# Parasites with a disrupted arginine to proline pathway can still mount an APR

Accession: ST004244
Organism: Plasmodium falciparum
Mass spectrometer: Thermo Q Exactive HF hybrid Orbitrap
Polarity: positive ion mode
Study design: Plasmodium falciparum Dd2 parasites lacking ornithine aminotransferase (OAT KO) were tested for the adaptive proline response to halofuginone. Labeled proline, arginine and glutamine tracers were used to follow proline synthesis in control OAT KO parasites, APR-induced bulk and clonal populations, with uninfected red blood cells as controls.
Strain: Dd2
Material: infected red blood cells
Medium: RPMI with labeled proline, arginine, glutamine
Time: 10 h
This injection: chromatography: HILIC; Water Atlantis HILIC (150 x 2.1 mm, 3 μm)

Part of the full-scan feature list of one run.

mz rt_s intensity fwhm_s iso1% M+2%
163.133 396 6.3e5 2 - -
116.107 396 5.0e5 8 - -
118.065 396 6.2e5 1 - -
139.123 396 3.5e5 3 10 -
144.982 397 1.0e6 2 - -
101.071 398 8.5e5 11 4 -
100.075 398 3.1e6 3 - -
118.065 398 5.9e5 3 - -
195.087 398 4.2e5 2 - -
144.982 398 9.1e5 2 - -
74.096 398 9.0e5 10 6 -
279.093 398 8.8e5 7 - -
357.347 398 3.5e5 3 24 -
163.133 399 5.8e5 3 - -
199.188 399 4.9e5 3 7 -
158.027 399 1.3e6 2 - -
184.073 399 5.3e5 2 - -
118.065 399 5.2e5 2 - -
141.000 399 4.7e5 4 - -
216.085 400 7.7e5 4 - -
114.066 400 5.2e5 1 - -
766.572 400 2.2e6 3 50 -
118.065 400 5.3e5 2 - -
792.588 400 4.0e5 6 - -
102.128 400 7.4e5 8 - -
143.118 400 5.8e5 4 - -
796.618 400 4.4e5 4 - -
794.603 401 7.5e5 5 55 -
86.950 401 3.5e5 1 - -
114.066 401 7.3e5 2 5 -
797.586 401 5.9e5 3 - -
100.075 402 2.3e6 2 - -
796.583 402 1.4e6 3 - -
205.097 402 6.7e5 1 - -
74.096 402 5.9e5 4 - -
770.604 402 5.4e5 3 47 -
772.620 402 5.0e5 3 54 16
87.398 402 3.5e5 1 - -
102.128 402 9.3e5 3 7 -
144.982 402 6.4e5 5 - -
141.958 403 3.1e6 1 - -
768.588 403 1.3e6 3 46 -
794.567 403 9.3e5 4 44 -
86.950 403 9.3e5 3 - -
86.951 403 6.0e5 3 - -
798.598 403 5.7e5 4 48 -
87.062 403 4.3e5 3 - -
186.981 403 3.6e5 1 - -
758.603 403 3.5e5 3 53 17
87.622 403 1.1e6 2 - -
205.097 403 1.0e6 1 12 -
187.225 403 8.5e5 3 - -
188.070 403 6.9e5 3 14 -
778.536 403 4.5e5 5 52 -
100.075 403 2.1e6 4 - -
87.622 403 1.1e6 2 - -
744.589 403 2.6e6 3 48 12
87.398 404 2.3e6 3 - -
124.087 404 1.9e6 8 - -
742.573 404 1.4e6 4 42 -
87.510 404 1.1e6 4 - -
197.151 404 6.5e5 3 - -
87.511 404 6.1e5 4 - -
196.648 404 5.6e5 4 13 -
768.550 404 4.2e5 14 - -
196.651 404 4.1e5 4 15 -
197.154 404 3.9e5 4 16 -
87.734 404 1.1e6 2 - -
87.622 404 1.8e6 2 - -
84.508 404 7.4e5 1 - -
428.372 405 2.0e6 3 28 5
87.623 405 1.0e6 4 - -
87.174 405 9.2e5 4 - -
87.175 405 5.2e5 4 - -
87.286 405 4.2e5 4 - -
773.586 405 2.4e6 4 - -
84.619 405 2.0e6 1 - -
87.399 405 1.6e6 4 - -
730.573 405 1.1e6 3 40 14
87.399 405 9.5e5 2 - -
760.620 405 7.0e5 2 - -
770.566 406 1.3e6 4 44 -
86.065 406 4.6e5 4 - -
184.073 406 3.6e6 4 - -
764.593 406 7.0e5 3 - -
716.558 406 3.5e5 3 - -
190.144 406 2.0e6 2 - -
190.146 407 1.7e6 4 15 -
190.144 408 2.3e6 4 - -
84.284 408 2.2e6 3 - -
190.395 408 1.1e6 4 - -
84.731 408 9.0e5 4 - -
761.619 408 4.4e5 6 - -
84.620 408 2.6e6 2 - -
84.731 408 9.4e5 4 - -
190.397 408 8.2e5 4 - -
189.640 408 6.0e5 4 - -
189.643 408 4.7e5 4 - -
764.606 408 1.0e6 4 21 -
84.060 408 3.8e5 4 - -
